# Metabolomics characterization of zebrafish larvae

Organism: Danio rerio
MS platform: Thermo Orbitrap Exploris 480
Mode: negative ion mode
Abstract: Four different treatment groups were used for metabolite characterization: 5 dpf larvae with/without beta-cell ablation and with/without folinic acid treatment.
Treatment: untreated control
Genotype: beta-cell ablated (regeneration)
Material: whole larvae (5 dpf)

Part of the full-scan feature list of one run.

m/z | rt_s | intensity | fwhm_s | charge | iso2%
261.028 | 376 | 3.9e5 | 4 | - | -
111.009 | 376 | 3.8e5 | 9 | - | -
247.112 | 376 | 3.1e5 | 3 | - | -
167.061 | 376 | 1.9e5 | 4 | - | -
192.051 | 376 | 1.8e5 | 5 | - | -
340.224 | 376 | 1.7e5 | 5 | - | -
225.088 | 376 | 1.5e5 | 3 | - | -
318.062 | 376 | 1.3e5 | 4 | - | -
429.091 | 376 | 1.1e5 | 3 | - | -
342.120 | 376 | 1.0e5 | 3 | - | -
266.115 | 376 | 1.0e5 | 3 | - | -
414.236 | 376 | 9.2e4 | 4 | - | -
327.072 | 376 | 9.1e4 | 3 | - | -
189.040 | 376 | 8.8e4 | 8 | - | -
326.054 | 376 | 8.7e4 | 3 | - | -
350.110 | 376 | 8.3e4 | 5 | - | -
185.003 | 376 | 8.3e4 | 3 | - | -
151.056 | 376 | 7.8e4 | 3 | - | -
314.209 | 376 | 7.8e4 | 3 | - | -
506.262 | 376 | 7.7e4 | 3 | - | -
245.971 | 376 | 7.2e4 | 4 | - | -
296.087 | 376 | 6.9e4 | 3 | - | -
340.054 | 376 | 6.1e4 | 4 | - | -
244.015 | 377 | 5.6e5 | 4 | 1 | -
343.123 | 377 | 4.0e5 | 5 | - | -
199.038 | 377 | 3.2e5 | 5 | - | -
221.093 | 377 | 2.6e5 | 4 | - | -
279.135 | 377 | 2.4e5 | 4 | - | -
250.058 | 377 | 1.7e5 | 5 | - | -
474.236 | 377 | 1.6e5 | 4 | 1 | -
330.204 | 377 | 1.2e5 | 4 | - | -
762.944 | 377 | 1.2e5 | 3 | 2 | -
234.124 | 377 | 6.4e4 | 3 | - | -
317.126 | 378 | 3.0e5 | 4 | - | -
251.104 | 378 | 2.4e5 | 7 | - | -
119.026 | 378 | 2.0e5 | 3 | - | -
481.247 | 378 | 1.5e5 | 9 | - | -
286.177 | 378 | 1.2e5 | 6 | - | -
344.040 | 378 | 8.6e4 | 13 | - | -
255.089 | 378 | 6.4e4 | 5 | - | -
748.929 | 378 | 6.1e4 | 3 | - | -
418.137 | 378 | 5.9e4 | 16 | - | -
265.138 | 378 | 5.9e4 | 3 | - | -
215.140 | 378 | 3.0e5 | 3 | 1 | -
385.246 | 378 | 2.3e5 | 4 | - | -
180.053 | 378 | 2.1e5 | 9 | - | -
457.267 | 378 | 1.1e5 | 4 | - | -
108.029 | 378 | 1.1e5 | 7 | - | -
227.168 | 378 | 8.9e4 | 3 | - | -
149.046 | 378 | 6.3e4 | 11 | - | -
720.897 | 379 | 4.8e5 | 5 | 2 | -
242.034 | 379 | 4.4e5 | 5 | - | -
405.104 | 379 | 4.1e5 | 14 | 1 | -
227.961 | 379 | 4.0e5 | 5 | - | -
320.062 | 379 | 2.2e5 | 5 | 1 | -
728.895 | 379 | 1.9e5 | 4 | 2 | -
134.049 | 379 | 1.7e5 | 5 | - | -
257.078 | 379 | 1.5e5 | 4 | - | -
292.130 | 379 | 1.4e5 | 4 | - | -
316.188 | 379 | 1.3e5 | 4 | - | -
195.061 | 379 | 1.2e5 | 5 | - | -
177.050 | 379 | 1.1e5 | 5 | - | -
304.034 | 379 | 9.9e4 | 13 | - | -
160.043 | 379 | 9.3e4 | 5 | - | -
279.060 | 379 | 8.2e4 | 3 | - | -
302.052 | 379 | 7.3e4 | 3 | - | -
400.091 | 379 | 6.9e4 | 5 | - | -
203.056 | 380 | 6.1e5 | 17 | - | -
373.078 | 380 | 4.3e5 | 16 | 1 | -
116.929 | 380 | 3.2e5 | 7 | - | -
96.970 | 380 | 2.4e5 | 19 | - | -
272.057 | 380 | 2.3e5 | 4 | - | -
120.032 | 380 | 1.8e5 | 4 | - | -
388.091 | 380 | 1.6e5 | 6 | - | -
229.083 | 380 | 1.4e5 | 5 | - | -
326.209 | 380 | 7.4e4 | 4 | - | -
432.117 | 380 | 5.9e4 | 3 | - | -
272.162 | 380 | 6.3e5 | 4 | 1 | -
387.135 | 380 | 3.4e5 | 6 | 1 | -
210.104 | 380 | 1.9e5 | 3 | - | -
287.052 | 380 | 1.8e5 | 5 | - | -
200.024 | 380 | 1.7e5 | 3 | - | -
256.109 | 380 | 1.0e5 | 3 | - | -
341.054 | 380 | 9.6e4 | 14 | - | -
135.042 | 380 | 7.1e4 | 18 | - | -
85.004 | 381 | 5.9e5 | 3 | - | -
247.094 | 381 | 3.3e5 | 6 | 1 | -
887.450 | 381 | 1.3e5 | 7 | 2 | -
308.138 | 381 | 1.2e5 | 3 | - | -
290.115 | 381 | 9.1e4 | 5 | - | -
288.157 | 381 | 7.0e4 | 4 | - | -
121.027 | 382 | 2.9e5 | 5 | - | -
278.115 | 382 | 9.1e4 | 5 | - | -
73.030 | 382 | 7.8e4 | 10 | - | -
122.037 | 382 | 6.6e4 | 10 | - | -
401.183 | 382 | 1.0e5 | 5 | - | -
161.046 | 383 | 3.9e5 | 11 | 1 | -
252.074 | 383 | 3.0e5 | 11 | 1 | -
305.081 | 383 | 2.7e5 | 7 | - | -
206.093 | 383 | 1.7e5 | 8 | - | -
339.076 | 383 | 1.5e5 | 15 | - | -
271.023 | 383 | 9.5e4 | 11 | - | -
281.114 | 383 | 6.4e4 | 3 | - | -
236.953 | 383 | 6.0e4 | 12 | - | -
357.086 | 384 | 1.5e5 | 12 | - | -
281.029 | 384 | 9.5e4 | 8 | - | -
219.955 | 384 | 9.2e4 | 7 | - | -
261.041 | 384 | 8.6e4 | 8 | - | -
204.059 | 384 | 6.3e4 | 18 | - | -
197.022 | 384 | 6.0e4 | 5 | - | -
103.022 | 384 | 4.2e5 | 11 | - | -
264.051 | 384 | 1.5e5 | 8 | - | -
287.037 | 384 | 9.9e4 | 8 | - | -
75.036 | 384 | 7.5e4 | 11 | - | -
85.004 | 385 | 6.1e5 | 3 | - | -
297.090 | 385 | 2.9e5 | 6 | - | -
189.020 | 385 | 2.1e5 | 11 | - | -
309.019 | 385 | 6.1e4 | 7 | - | -
231.135 | 386 | 4.6e5 | 8 | 1 | -
325.060 | 386 | 2.3e5 | 14 | 1 | -
136.892 | 386 | 1.6e5 | 14 | - | -
319.097 | 386 | 1.5e5 | 8 | - | -
283.069 | 386 | 1.5e5 | 5 | - | -
240.993 | 386 | 1.4e5 | 13 | - | -
221.958 | 386 | 1.2e5 | 7 | - | -
235.109 | 386 | 1.1e5 | 3 | - | -
527.144 | 386 | 1.0e5 | 9 | - | -
178.991 | 386 | 9.8e4 | 10 | - | -
194.906 | 386 | 9.5e4 | 10 | - | -
203.036 | 386 | 9.4e4 | 7 | - | -
311.089 | 386 | 7.9e4 | 6 | - | -
304.138 | 386 | 7.2e4 | 4 | - | -
251.082 | 386 | 6.5e4 | 8 | - | -
201.125 | 386 | 4.5e5 | 5 | 1 | -
203.067 | 386 | 4.2e5 | 5 | 1 | -
134.895 | 386 | 3.9e5 | 14 | - | -
441.080 | 386 | 3.7e5 | 10 | 1 | 30
238.996 | 386 | 3.0e5 | 14 | - | -
280.086 | 386 | 3.0e5 | 5 | - | -
173.057 | 386 | 8.9e4 | 7 | - | -
212.149 | 386 | 6.6e4 | 3 | - | -
218.964 | 386 | 6.2e4 | 7 | - | -
121.028 | 387 | 1.7e5 | 4 | - | -
223.028 | 387 | 1.5e5 | 5 | - | -
389.114 | 388 | 8.3e4 | 6 | - | -
250.058 | 388 | 6.2e5 | 7 | - | -
303.050 | 388 | 6.6e4 | 7 | - | -
132.868 | 389 | 1.8e5 | 6 | - | -
134.865 | 389 | 1.5e5 | 6 | - | -
179.038 | 389 | 1.4e5 | 22 | - | -
136.863 | 389 | 7.4e4 | 4 | - | -
211.002 | 389 | 6.2e4 | 10 | - | -
187.072 | 390 | 4.6e5 | 10 | 1 | -
300.135 | 390 | 2.0e5 | 16 | - | -
290.945 | 390 | 4.1e5 | 9 | 1 | -
196.090 | 390 | 2.2e5 | 8 | - | -
313.060 | 391 | 6.5e5 | 10 | 1 | 4
276.078 | 391 | 6.3e5 | 7 | 1 | -
210.983 | 391 | 3.2e5 | 9 | - | -
274.950 | 391 | 2.0e5 | 8 | - | -
271.087 | 391 | 1.4e5 | 7 | - | -
275.075 | 391 | 8.9e4 | 7 | - | -
236.005 | 391 | 8.4e4 | 9 | - | -
351.057 | 391 | 7.9e4 | 7 | - | -
229.997 | 391 | 6.8e4 | 19 | - | -
281.095 | 392 | 3.7e5 | 8 | - | -
115.004 | 392 | 2.4e5 | 11 | - | -
209.989 | 392 | 7.7e4 | 9 | - | -
367.052 | 392 | 6.7e4 | 7 | - | -
216.015 | 392 | 5.9e4 | 10 | - | -
295.049 | 393 | 2.7e5 | 8 | - | -
125.900 | 393 | 1.0e5 | 24 | - | -
142.999 | 393 | 4.2e5 | 8 | 1 | -
123.902 | 393 | 2.1e5 | 27 | - | -
89.024 | 394 | 6.3e5 | 6 | - | -
133.016 | 394 | 3.6e5 | 6 | - | -
271.106 | 394 | 2.4e5 | 7 | - | -
244.130 | 394 | 1.1e5 | 10 | - | -
196.048 | 394 | 6.5e4 | 7 | - | -
323.073 | 394 | 6.4e4 | 4 | - | -
312.056 | 394 | 6.2e4 | 10 | - | -
151.039 | 395 | 1.9e5 | 7 | - | -
376.122 | 395 | 1.5e5 | 12 | - | -
218.030 | 395 | 1.5e5 | 7 | - | -
217.119 | 395 | 1.3e5 | 8 | - | -
160.044 | 395 | 1.2e5 | 6 | - | -
758.208 | 395 | 9.0e4 | 4 | - | -
301.092 | 395 | 7.4e4 | 5 | - | -
266.089 | 395 | 6.6e4 | 7 | - | -
273.942 | 395 | 6.0e4 | 7 | - | -
387.113 | 395 | 4.4e5 | 5 | 1 | -
226.012 | 395 | 2.4e5 | 10 | - | -
116.929 | 395 | 2.3e5 | 4 | - | -
99.009 | 395 | 2.3e5 | 7 | - | -
254.015 | 395 | 1.9e5 | 12 | - | -
258.071 | 395 | 1.5e5 | 5 | - | -
228.009 | 395 | 8.2e4 | 10 | - | -
355.162 | 396 | 2.6e5 | 5 | 1 | -
188.972 | 396 | 9.2e4 | 22 | - | -
172.994 | 396 | 7.4e4 | 21 | - | -
242.991 | 396 | 6.8e4 | 11 | - | -
233.093 | 397 | 1.1e5 | 6 | - | -
88.004 | 397 | 4.1e5 | 16 | - | -
152.124 | 397 | 1.2e5 | 9 | - | -
304.034 | 398 | 8.9e4 | 7 | - | -
273.109 | 399 | 3.5e5 | 6 | 1 | -
139.026 | 399 | 3.4e5 | 13 | 1 | -
210.088 | 399 | 2.9e5 | 8 | 1 | -
441.100 | 399 | 7.3e4 | 8 | - | -
299.071 | 399 | 2.4e5 | 7 | - | -
271.070 | 399 | 1.5e5 | 7 | 1 | -
173.057 | 399 | 1.2e5 | 11 | - | -
304.066 | 399 | 1.1e5 | 7 | - | -
159.030 | 399 | 9.7e4 | 6 | - | -
154.026 | 399 | 9.7e4 | 5 | - | -
419.118 | 399 | 9.5e4 | 8 | - | -
819.384 | 399 | 8.1e4 | 5 | 3 | -
400.115 | 399 | 7.6e4 | 4 | - | -
407.172 | 400 | 1.3e5 | 4 | - | -
358.119 | 400 | 8.1e4 | 7 | - | -
429.154 | 400 | 7.7e4 | 6 | - | -
187.010 | 401 | 1.6e5 | 32 | - | -
290.020 | 401 | 1.5e5 | 7 | - | -
462.151 | 401 | 1.4e5 | 5 | - | -
223.002 | 401 | 1.3e5 | 14 | - | -
204.080 | 401 | 1.3e5 | 6 | - | -
216.114 | 401 | 9.7e4 | 6 | - | -
344.040 | 401 | 9.0e4 | 8 | - | -
285.086 | 401 | 8.8e4 | 8 | - | -
318.082 | 401 | 8.3e4 | 7 | - | -
294.038 | 401 | 8.2e4 | 9 | - | -
307.067 | 401 | 6.6e4 | 6 | - | -
248.114 | 401 | 6.6e4 | 6 | - | -
810.041 | 401 | 6.2e4 | 5 | 3 | -
96.020 | 401 | 6.2e4 | 18 | - | -
473.165 | 401 | 4.2e5 | 6 | 1 | -
415.123 | 401 | 2.8e5 | 7 | 1 | -
237.076 | 401 | 1.7e5 | 8 | - | -
495.147 | 401 | 1.6e5 | 5 | - | -
272.056 | 401 | 1.5e5 | 8 | - | -
235.046 | 401 | 1.2e5 | 11 | - | -
368.162 | 401 | 1.2e5 | 5 | - | -
157.014 | 401 | 1.0e5 | 13 | - | -
183.029 | 401 | 8.7e4 | 13 | - | -
390.144 | 401 | 8.4e4 | 6 | 1 | -
103.042 | 401 | 7.1e4 | 7 | - | -
243.068 | 402 | 2.5e5 | 6 | - | -
159.066 | 402 | 2.2e5 | 5 | - | -
201.004 | 402 | 1.9e5 | 13 | - | -
165.068 | 402 | 1.1e5 | 7 | - | -
173.082 | 402 | 1.0e5 | 6 | - | -
146.046 | 403 | 2.6e5 | 5 | - | -
174.099 | 403 | 2.1e5 | 7 | - | -
117.046 | 403 | 1.4e5 | 53 | - | -
386.121 | 403 | 1.3e5 | 7 | - | -
219.015 | 403 | 1.3e5 | 44 | - | -
195.992 | 403 | 1.2e5 | 7 | - | -
190.081 | 403 | 1.2e5 | 5 | - | -
91.004 | 403 | 1.1e5 | 32 | - | -
423.140 | 403 | 9.9e4 | 6 | - | -
302.107 | 403 | 9.5e4 | 7 | - | -
714.192 | 403 | 8.9e4 | 7 | - | -
225.057 | 403 | 8.2e4 | 6 | - | -
314.019 | 403 | 7.2e4 | 7 | - | -
260.060 | 403 | 3.0e5 | 8 | - | -
172.070 | 403 | 3.0e5 | 6 | - | -
232.059 | 403 | 2.6e5 | 7 | - | -
169.081 | 403 | 1.7e5 | 11 | - | -
117.031 | 403 | 1.5e5 | 5 | - | -
74.025 | 403 | 1.4e5 | 7 | - | -
152.060 | 403 | 1.2e5 | 4 | - | -
417.139 | 403 | 7.3e4 | 5 | - | -
235.076 | 403 | 7.2e4 | 5 | - | -
116.035 | 403 | 6.5e4 | 5 | - | -
197.032 | 403 | 6.0e4 | 4 | - | -
351.133 | 404 | 1.3e5 | 7 | - | -
248.060 | 404 | 9.3e4 | 7 | - | -
301.098 | 405 | 3.2e5 | 5 | - | -
517.205 | 405 | 2.7e5 | 5 | 1 | -
215.067 | 405 | 1.5e5 | 5 | - | -
192.067 | 405 | 8.8e4 | 7 | - | -
250.058 | 405 | 4.2e5 | 7 | - | -
147.030 | 405 | 3.5e5 | 11 | - | -
191.020 | 405 | 3.4e5 | 14 | - | -
104.043 | 405 | 2.2e5 | 51 | - | -
502.157 | 405 | 2.0e5 | 5 | - | -
246.075 | 405 | 1.4e5 | 7 | - | -
163.025 | 405 | 1.3e5 | 11 | - | -
171.066 | 405 | 1.3e5 | 18 | - | -
103.004 | 405 | 1.1e5 | 16 | - | -
166.076 | 405 | 1.0e5 | 7 | - | -
162.023 | 405 | 6.5e4 | 5 | - | -
166.984 | 405 | 6.0e4 | 8 | - | -
116.929 | 406 | 4.0e5 | 11 | - | -
194.906 | 406 | 2.2e5 | 9 | - | -
108.029 | 406 | 2.1e5 | 14 | - | -
201.077 | 406 | 1.5e5 | 7 | - | -
254.100 | 406 | 1.3e5 | 6 | - | -
100.934 | 406 | 1.3e5 | 14 | - | -
317.092 | 406 | 1.3e5 | 5 | - | -
171.030 | 406 | 9.7e4 | 13 | - | -
320.063 | 406 | 8.0e4 | 5 | - | -
293.176 | 406 | 7.7e4 | 5 | - | -
430.694 | 406 | 7.3e4 | 6 | 2 | -
227.961 | 406 | 7.0e4 | 5 | - | -
210.931 | 406 | 6.4e4 | 4 | - | -
227.140 | 407 | 3.0e5 | 14 | 1 | -
234.063 | 407 | 2.5e5 | 3 | - | -
242.078 | 407 | 2.2e5 | 6 | - | -
317.148 | 407 | 2.2e5 | 5 | - | -
178.053 | 407 | 1.8e5 | 13 | - | -
172.958 | 407 | 1.6e5 | 9 | - | -
208.935 | 407 | 1.3e5 | 6 | - | -
328.188 | 407 | 9.6e4 | 11 | - | -
242.034 | 407 | 6.2e4 | 5 | - | -
304.053 | 407 | 6.2e4 | 3 | - | -
517.111 | 407 | 6.2e4 | 5 | - | -
269.055 | 407 | 4.5e5 | 4 | 1 | 34
158.082 | 407 | 2.4e5 | 6 | - | -
233.078 | 407 | 2.4e5 | 9 | - | -
268.122 | 407 | 1.9e5 | 5 | 1 | -
297.090 | 407 | 1.7e5 | 5 | - | -
404.107 | 407 | 1.0e5 | 3 | - | -
196.994 | 407 | 8.4e4 | 14 | - | -
202.044 | 407 | 8.3e4 | 12 | - | -
305.081 | 407 | 8.3e4 | 3 | - | -
305.045 | 407 | 6.7e4 | 11 | - | -
279.075 | 407 | 6.4e4 | 3 | - | -
173.004 | 407 | 6.3e4 | 14 | - | -
198.075 | 408 | 3.7e5 | 6 | 1 | -
283.164 | 408 | 3.3e5 | 5 | 1 | -
212.090 | 408 | 3.3e5 | 5 | - | -
105.038 | 408 | 3.1e5 | 6 | - | -
346.066 | 408 | 2.4e5 | 9 | - | -
137.105 | 408 | 1.9e5 | 5 | - | -
149.028 | 408 | 1.4e5 | 5 | - | -
195.075 | 408 | 1.3e5 | 5 | - | -
131.084 | 408 | 1.2e5 | 5 | - | -
280.086 | 408 | 1.0e5 | 4 | - | -
255.084 | 408 | 9.4e4 | 7 | - | -
224.023 | 408 | 9.0e4 | 5 | - | -
274.061 | 408 | 8.8e4 | 5 | - | -
250.112 | 408 | 8.6e4 | 4 | - | -
324.059 | 408 | 6.2e4 | 4 | - | -
261.182 | 408 | 5.9e4 | 4 | - | -
152.986 | 409 | 4.7e5 | 5 | - | -
187.072 | 409 | 1.6e5 | 5 | - | -
254.089 | 409 | 1.1e5 | 5 | - | -
288.077 | 409 | 8.4e4 | 13 | - | -
203.067 | 409 | 8.1e4 | 5 | - | -
214.049 | 409 | 6.6e4 | 6 | - | -
196.090 | 409 | 6.5e4 | 5 | - | -
343.172 | 409 | 6.3e4 | 4 | - | -
313.043 | 409 | 5.6e5 | 5 | 1 | -
266.946 | 409 | 2.3e5 | 8 | - | -
318.060 | 409 | 1.8e5 | 7 | - | -
320.098 | 409 | 1.0e5 | 7 | - | -
258.083 | 409 | 7.5e4 | 8 | - | -
130.092 | 410 | 2.3e5 | 7 | - | -
282.941 | 410 | 1.6e5 | 5 | - | -
528.755 | 410 | 8.4e4 | 9 | 2 | -
364.092 | 410 | 8.0e4 | 7 | - | -
357.031 | 411 | 4.8e5 | 6 | 1 | -
426.109 | 411 | 4.6e5 | 6 | 1 | -
88.004 | 411 | 3.6e5 | 5 | - | -
334.042 | 411 | 1.4e5 | 7 | - | -
194.013 | 411 | 9.9e4 | 5 | - | -
333.034 | 411 | 8.4e4 | 5 | - | -
594.138 | 411 | 6.6e4 | 4 | - | -
373.005 | 411 | 6.6e4 | 6 | - | -
423.686 | 411 | 6.5e4 | 5 | - | -
376.122 | 411 | 6.3e4 | 5 | - | -
381.124 | 412 | 1.6e5 | 5 | - | -
249.024 | 412 | 1.1e5 | 5 | - | -
122.000 | 412 | 1.0e5 | 6 | - | -
183.016 | 412 | 1.5e5 | 9 | - | -
235.009 | 412 | 9.1e4 | 5 | - | -
168.018 | 413 | 4.5e5 | 7 | - | -
450.113 | 413 | 1.5e5 | 4 | - | -
217.119 | 413 | 1.1e5 | 6 | - | -
124.015 | 413 | 1.0e5 | 7 | - | -
411.127 | 413 | 8.7e4 | 4 | - | -
120.029 | 414 | 6.8e5 | 3 | - | -
369.069 | 414 | 1.9e5 | 13 | - | -
187.109 | 414 | 1.8e5 | 12 | - | -
167.014 | 414 | 1.7e5 | 7 | - | -
149.045 | 414 | 1.2e5 | 14 | - | -
424.122 | 414 | 1.1e5 | 5 | - | -
425.059 | 414 | 1.1e5 | 5 | - | -
286.098 | 414 | 1.1e5 | 5 | - | -
359.048 | 414 | 1.0e5 | 9 | - | -
119.026 | 414 | 8.0e4 | 3 | - | -
455.130 | 414 | 7.6e4 | 5 | - | -
521.747 | 414 | 1.1e5 | 5 | - | -
313.060 | 414 | 9.9e4 | 5 | - | -
174.017 | 414 | 8.3e4 | 6 | - | -
295.049 | 414 | 7.2e4 | 3 | - | -
289.061 | 415 | 1.5e5 | 3 | - | -
311.043 | 415 | 1.0e5 | 3 | - | -
220.958 | 415 | 8.1e4 | 4 | - | -
